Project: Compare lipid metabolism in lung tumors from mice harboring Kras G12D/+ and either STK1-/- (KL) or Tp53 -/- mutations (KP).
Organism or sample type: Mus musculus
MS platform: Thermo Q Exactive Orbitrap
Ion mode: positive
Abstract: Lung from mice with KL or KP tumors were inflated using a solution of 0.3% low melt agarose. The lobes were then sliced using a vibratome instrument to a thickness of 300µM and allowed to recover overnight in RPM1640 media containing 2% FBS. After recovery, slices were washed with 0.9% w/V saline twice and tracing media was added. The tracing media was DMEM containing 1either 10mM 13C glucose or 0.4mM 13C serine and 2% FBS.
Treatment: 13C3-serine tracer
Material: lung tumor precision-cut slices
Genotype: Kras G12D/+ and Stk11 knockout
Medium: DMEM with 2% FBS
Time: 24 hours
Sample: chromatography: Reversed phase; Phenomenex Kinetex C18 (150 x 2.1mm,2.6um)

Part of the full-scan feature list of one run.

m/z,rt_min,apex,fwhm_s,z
647.616,14.43,6.2e5,12,-
696.626,14.43,1.5e6,6,1
960.795,14.43,1.1e6,21,-
675.532,14.43,1.1e6,6,-
940.677,14.44,8.2e5,8,-
892.736,14.44,7.6e5,17,-
839.698,14.45,4.9e6,8,-
854.700,14.45,1.1e6,9,1
885.773,14.46,6.1e6,29,1
961.796,14.46,4.2e6,17,-
959.789,14.46,2.4e6,15,-
608.625,14.46,7.5e5,8,-
846.293,14.47,2.0e6,6,1
645.543,14.48,3.5e6,6,1
840.701,14.48,2.9e6,7,1
673.578,14.48,1.9e6,15,1
1025.827,14.48,9.2e5,13,1
974.808,14.49,5.1e6,37,-
770.681,14.49,3.9e6,18,-
958.786,14.49,3.1e6,17,-
962.798,14.49,2.5e6,14,1
623.561,14.49,1.6e6,6,1
977.757,14.49,1.6e6,22,-
980.767,14.49,9.7e5,36,-
695.558,14.49,9.6e5,7,1
945.713,14.50,2.2e6,10,-
874.631,14.50,8.8e5,7,1
843.731,14.52,2.3e6,9,1
771.684,14.52,2.2e6,18,-
790.634,14.52,7.3e5,6,1
714.603,14.53,7.5e5,7,1
854.759,14.53,7.2e5,45,-
944.710,14.54,4.2e6,8,-
653.549,14.54,3.7e6,12,1
603.533,14.54,2.6e6,8,1
613.555,14.54,1.9e6,8,1
855.667,14.54,9.4e5,7,-
851.697,14.54,7.2e5,10,-
716.619,14.55,3.3e6,8,1
674.632,14.55,1.5e6,6,1
673.629,14.55,1.5e6,5,-
832.727,14.55,9.2e5,34,-
1008.895,14.55,8.6e5,20,-
828.648,14.56,4.4e6,8,1
921.855,14.56,1.6e6,19,-
772.688,14.56,8.2e5,19,1
1000.812,14.57,1.7e6,14,-
629.550,14.57,5.4e6,6,1
854.664,14.57,1.3e6,6,-
733.538,14.57,9.9e5,5,-
878.664,14.57,8.5e5,10,-
831.723,14.58,2.9e6,30,-
677.548,14.58,2.7e6,5,1
958.821,14.58,8.7e5,16,-
660.614,14.58,8.3e5,18,-
637.556,14.58,7.0e5,8,1
658.611,14.58,6.8e5,6,1
655.567,14.59,7.4e6,13,1
826.634,14.59,1.5e6,9,1
978.760,14.59,1.3e6,17,1
694.670,14.59,8.8e5,6,1
916.676,14.60,1.3e6,7,1
958.859,14.62,1.3e6,15,1
667.606,14.62,9.2e5,15,-
957.788,14.62,7.0e5,20,-
1500.410,14.63,2.7e6,16,-
936.838,14.63,2.2e6,26,-
1502.408,14.63,1.5e6,14,-
923.728,14.63,1.0e6,14,-
959.827,14.63,8.0e5,12,-
927.820,14.64,5.8e6,30,-
1005.868,14.64,1.2e6,31,-
954.848,14.65,4.9e6,32,-
662.644,14.65,2.9e6,6,1
666.603,14.65,2.0e6,15,-
1498.410,14.65,1.7e6,16,1
1503.408,14.65,9.6e5,13,-
886.858,14.65,7.7e5,16,1
953.819,14.66,2.7e6,5,-
1501.409,14.66,2.1e6,15,-
811.604,14.66,6.4e5,5,-
604.528,14.66,6.2e5,15,-
644.634,14.67,2.3e6,7,1
622.577,14.67,1.0e6,5,-
832.680,14.67,6.6e5,10,-
931.774,14.67,6.2e5,19,-
950.799,14.69,2.6e6,11,-
607.566,14.69,1.1e6,7,1
929.801,14.69,8.6e5,12,-
589.555,14.70,9.6e5,18,1
943.816,14.70,8.9e5,11,-
931.807,14.70,7.6e5,13,-
649.519,14.70,6.4e5,10,-
906.751,14.70,6.4e6,17,-
599.503,14.70,3.4e6,25,1
907.792,14.70,3.2e6,18,-
1006.880,14.70,2.4e6,50,-
861.731,14.70,1.3e6,23,-
1009.900,14.70,6.2e5,19,-
919.716,14.71,2.8e6,17,-
721.669,14.71,8.9e5,18,-
865.787,14.72,2.2e6,21,-
908.807,14.72,1.6e6,2,-
896.708,14.73,4.8e6,17,1
948.882,14.73,1.9e6,25,-
912.796,14.73,6.9e5,19,-
906.789,14.74,5.1e6,21,-
1007.881,14.74,2.2e6,47,1
862.734,14.74,7.5e5,16,-
1782.547,14.74,6.2e5,6,-
907.755,14.75,3.3e6,18,-
957.860,14.75,2.7e6,8,-
754.598,14.75,2.1e6,6,1
1004.866,14.75,1.5e6,27,-
650.599,14.75,6.3e5,6,-
940.808,14.76,1.5e6,17,-
865.727,14.76,7.0e5,16,-
947.880,14.77,2.9e6,25,-
657.582,14.77,2.3e6,7,-
859.878,14.77,1.2e6,16,-
742.635,14.77,1.1e6,6,1
601.519,14.78,1.5e6,19,-
679.670,14.78,1.4e6,6,1
929.778,14.78,1.4e6,21,-
949.885,14.78,7.9e5,21,-
677.663,14.79,3.0e6,6,-
861.886,14.79,1.3e6,13,-
863.893,14.79,9.1e5,14,-
676.660,14.80,3.0e6,7,-
678.667,14.81,3.6e6,6,-
851.851,14.81,3.1e6,16,1
553.501,14.81,8.7e5,16,-
930.830,14.82,7.0e6,32,-
864.784,14.82,7.0e6,22,-
830.781,14.82,6.8e6,18,-
845.832,14.82,5.4e6,17,1
852.745,14.82,2.5e6,15,1
885.813,14.82,1.7e6,13,-
977.838,14.82,1.5e6,26,-
878.790,14.82,1.5e6,7,-
720.665,14.82,1.4e6,21,-
858.874,14.82,9.3e5,17,-
1706.517,14.82,6.1e5,8,1
847.838,14.83,6.1e6,17,1
843.825,14.83,4.9e6,17,1
881.758,14.83,2.8e6,28,1
928.775,14.83,2.1e6,21,-
887.821,14.83,1.6e6,19,-
855.865,14.83,1.5e6,15,1
980.845,14.83,1.2e6,18,1
811.795,14.83,1.2e6,27,-
883.808,14.83,1.1e6,14,-
840.728,14.83,1.0e6,6,1
868.735,14.83,7.2e5,8,-
932.757,14.83,6.1e5,6,-
523.472,14.84,8.7e5,10,-
829.778,14.84,7.5e6,18,-
624.592,14.84,1.7e6,7,1
859.785,14.84,1.1e6,17,-
955.773,14.84,9.9e5,34,-
961.890,14.84,7.0e5,47,-
810.791,14.85,2.0e6,26,-
854.862,14.85,1.4e6,15,-
852.765,14.85,7.8e5,8,-
838.808,14.86,5.9e6,18,-
526.482,14.86,9.4e5,6,1
804.684,14.86,6.7e5,8,-
889.828,14.86,6.3e5,13,-
850.767,14.86,6.2e5,12,-
552.497,14.87,2.0e6,17,-
976.834,14.87,1.8e6,20,-
857.871,14.87,1.5e6,13,-
946.725,14.87,1.4e6,15,1
878.763,14.87,1.2e6,16,-
1022.817,14.87,1.2e6,35,-
1003.842,14.87,1.1e6,10,-
860.882,14.87,7.8e5,15,-
826.635,14.87,7.4e5,9,-
858.695,14.87,7.3e5,12,1
855.776,14.87,7.2e5,15,-
952.744,14.87,6.9e5,6,-
867.787,14.87,6.1e5,6,-
959.883,14.88,6.6e6,54,-
693.622,14.88,9.2e5,10,-
832.703,14.88,7.9e5,13,-
1002.835,14.88,7.3e5,13,-
704.634,14.88,6.3e5,13,-
998.817,14.89,2.0e6,16,-
580.529,14.89,1.4e6,14,1
860.677,14.89,8.6e5,7,1
865.899,14.89,7.0e5,14,-
730.598,14.90,5.1e6,6,1
1023.821,14.90,9.3e5,19,-
767.638,14.90,7.3e5,6,-
1001.834,14.91,1.8e6,19,1
1424.967,14.91,1.2e6,5,1
813.801,14.91,7.2e5,20,-
964.838,14.91,6.5e5,15,-
954.828,14.91,5.0e6,30,-
692.619,14.91,1.6e6,7,-
1440.991,14.91,1.4e6,6,1
830.700,14.91,1.3e6,11,-
1445.947,14.91,9.4e5,6,-
600.608,14.91,6.6e5,8,-
674.608,14.92,5.5e6,6,1
638.645,14.92,3.4e6,7,1
766.635,14.92,1.4e6,6,-
658.585,14.93,1.2e6,7,-
960.887,14.94,2.5e6,52,-
922.856,14.94,2.2e6,16,-
917.699,14.94,2.2e6,19,-
1423.965,14.94,1.3e6,7,-
573.487,14.94,1.1e6,9,1
930.793,14.94,8.6e5,10,-
831.703,14.94,6.8e5,10,-
780.614,14.94,6.5e5,8,1
551.503,14.95,2.5e6,31,-
833.738,14.95,7.4e5,6,-
712.681,14.96,7.0e5,6,1
1000.834,14.97,1.8e6,23,-
920.734,14.97,8.5e5,4,-
1008.890,14.97,6.1e5,5,-
924.863,14.98,1.8e6,12,-
916.836,14.98,2.4e6,16,-
912.873,14.98,1.7e6,15,1
706.598,14.99,3.3e6,7,-
915.772,14.99,7.5e5,15,-
929.791,15.00,1.7e6,8,-
926.869,15.00,1.0e6,14,-
626.513,15.00,8.8e5,17,-
682.671,15.00,7.0e5,5,-
905.799,15.02,6.8e6,15,1
904.798,15.02,2.3e6,5,-
927.872,15.02,1.3e6,10,1
941.802,15.02,1.2e6,19,1
915.853,15.02,1.1e6,16,-
813.547,15.02,8.9e5,19,-
916.776,15.02,7.8e5,8,1
912.762,15.02,7.7e5,10,1
913.827,15.03,7.6e6,18,1
917.840,15.03,3.5e6,15,1
921.853,15.03,3.5e6,18,-
908.768,15.03,2.6e6,13,1
906.821,15.03,2.3e6,24,-
925.865,15.03,2.1e6,16,-
707.601,15.03,1.7e6,7,1
664.660,15.03,7.5e5,5,-
911.758,15.03,7.1e5,7,-
666.667,15.03,6.7e5,4,-
923.860,15.04,3.3e6,12,-
914.770,15.04,8.9e5,10,-
917.859,15.04,6.1e5,22,-
865.713,15.05,8.4e5,4,1
1529.381,15.05,8.6e5,6,1
1322.264,15.06,3.1e6,6,1
1551.365,15.06,9.3e5,8,1
1300.283,15.07,4.7e6,6,1
1554.374,15.07,1.8e6,8,1
1532.393,15.07,1.8e6,7,1
846.740,15.07,6.9e5,8,-
614.623,15.08,3.8e6,7,1
688.600,15.08,8.1e5,7,1
1531.392,15.09,9.1e5,6,-
709.692,15.10,1.5e6,7,1
1477.348,15.10,7.9e5,9,1
608.634,15.11,2.9e6,6,1
756.614,15.11,1.2e6,7,1
1480.358,15.11,9.7e5,8,1
912.841,15.11,1.6e6,15,-
984.801,15.12,6.3e5,22,-
556.530,15.13,7.0e6,7,1
554.513,15.13,2.5e6,29,-
623.503,15.13,9.6e5,23,-
916.856,15.13,8.2e5,10,-
1467.007,15.15,2.1e6,7,-
658.649,15.16,5.6e6,6,1
599.503,15.16,3.1e6,8,1
1449.980,15.16,2.0e6,7,1
913.845,15.16,1.3e6,9,-
1350.374,15.16,1.3e6,10,-
1471.962,15.16,1.0e6,7,1
855.776,15.16,7.0e5,6,-
905.757,15.17,3.4e6,17,-
565.556,15.17,1.9e6,6,-
550.491,15.17,1.2e6,16,-
852.645,15.17,7.6e5,9,1
535.509,15.17,6.8e5,21,-
1468.011,15.18,2.0e6,7,1
1351.374,15.18,1.8e6,12,1
583.566,15.18,1.8e6,7,1
555.517,15.18,1.0e6,14,-
544.509,15.18,8.6e5,4,-
620.634,15.18,7.6e5,7,1
798.712,15.18,7.6e5,23,1
1630.487,15.18,6.8e5,10,1
830.663,15.18,6.2e6,7,1
827.710,15.18,4.0e6,16,1
718.634,15.18,3.0e6,12,1
717.637,15.19,2.3e6,16,-
1034.902,15.19,9.6e5,18,-
549.488,15.20,2.3e6,38,-
914.850,15.21,1.2e6,23,-
716.634,15.22,4.1e6,16,-
920.311,15.22,1.0e6,7,-
921.732,15.22,7.8e5,15,-
659.598,15.23,1.9e6,6,-
843.684,15.23,1.0e6,16,-
936.792,15.24,1.4e6,16,-
872.734,15.25,7.4e5,7,1
837.696,15.25,6.7e5,8,1
908.734,15.25,6.2e5,9,1
937.795,15.25,4.1e6,18,1
1032.896,15.25,3.0e6,40,1
921.311,15.25,9.0e5,6,1
694.598,15.25,7.3e5,7,-
531.462,15.25,6.3e5,40,-
934.786,15.26,5.4e6,15,-
808.776,15.26,3.2e6,21,-
674.608,15.26,1.8e6,7,1
834.719,15.26,9.0e5,26,1
810.781,15.26,6.6e5,15,-
660.601,15.27,7.1e5,8,-
935.789,15.29,3.7e6,17,-
642.603,15.30,5.2e6,7,1
833.777,15.30,2.4e6,15,-
956.767,15.30,1.4e6,18,1
647.558,15.30,8.5e5,8,1
880.717,15.30,6.1e5,6,-
940.809,15.31,7.4e5,15,-
809.779,15.32,1.9e6,18,-
647.459,15.32,1.3e6,7,1
832.774,15.32,4.8e6,19,-
904.775,15.32,1.6e6,14,-
882.720,15.32,6.9e5,7,1
903.742,15.33,4.6e6,18,-
922.727,15.33,1.5e6,15,1
919.716,15.33,1.2e6,15,-
808.704,15.33,8.4e5,8,1
985.882,15.33,8.1e5,9,1
609.572,15.33,7.2e5,7,-
940.868,15.33,6.8e5,27,-
834.780,15.33,6.3e5,14,-
635.653,15.34,4.6e6,19,-
576.507,15.34,1.2e6,24,-
964.868,15.34,9.8e5,19,1
848.735,15.34,6.3e5,3,-
906.751,15.35,3.7e6,18,1
786.416,15.35,6.7e5,6,-
905.779,15.36,9.3e5,9,-
583.566,15.37,5.4e6,6,1
600.593,15.37,4.0e6,7,1
952.778,15.38,3.0e6,16,1
565.556,15.39,5.7e6,7,1
983.884,15.39,4.2e6,34,1
605.549,15.39,1.0e6,8,-
889.754,15.39,8.7e5,15,-
884.767,15.39,5.8e6,21,-
537.524,15.39,3.6e6,24,-
882.761,15.40,1.8e6,20,-
884.828,15.40,1.8e6,17,-
895.834,15.41,1.6e6,15,1
900.742,15.41,1.2e6,19,-
664.660,15.41,9.1e5,7,1
810.756,15.41,6.8e5,21,-
887.808,15.42,2.0e6,14,1
1056.896,15.42,1.3e6,27,-
890.755,15.42,1.2e6,16,1
897.871,15.42,6.9e5,14,-
903.892,15.42,6.3e5,15,1
982.881,15.43,5.9e6,38,-
858.718,15.43,1.2e6,7,1
954.783,15.43,9.3e5,14,-
921.834,15.43,6.6e5,13,-
881.758,15.44,5.1e6,20,-
889.845,15.44,4.0e6,20,-
887.746,15.44,3.8e6,19,1
865.765,15.44,2.0e6,19,1
894.862,15.44,1.6e6,17,-
893.827,15.44,1.4e6,17,-
897.732,15.44,1.2e6,15,-
890.849,15.45,3.7e6,19,-
887.838,15.45,3.1e6,19,-
659.597,15.45,2.4e6,7,1
890.818,15.45,8.9e5,8,-
864.803,15.45,6.6e5,10,-
676.624,15.46,5.8e6,6,1
886.835,15.46,2.3e6,18,-
885.832,15.46,2.0e6,18,-
910.852,15.46,1.5e6,24,-
603.535,15.46,1.4e6,24,1
677.651,15.46,1.0e6,7,-
668.619,15.46,9.7e5,9,-
681.580,15.46,6.6e5,6,-
900.882,15.46,6.2e5,13,-
981.865,15.46,2.7e6,28,-
699.678,15.46,2.3e6,16,1
675.645,15.46,1.9e6,7,-
778.744,15.46,8.7e5,22,-
1306.321,15.46,7.2e5,5,1
636.656,15.47,2.2e6,9,1
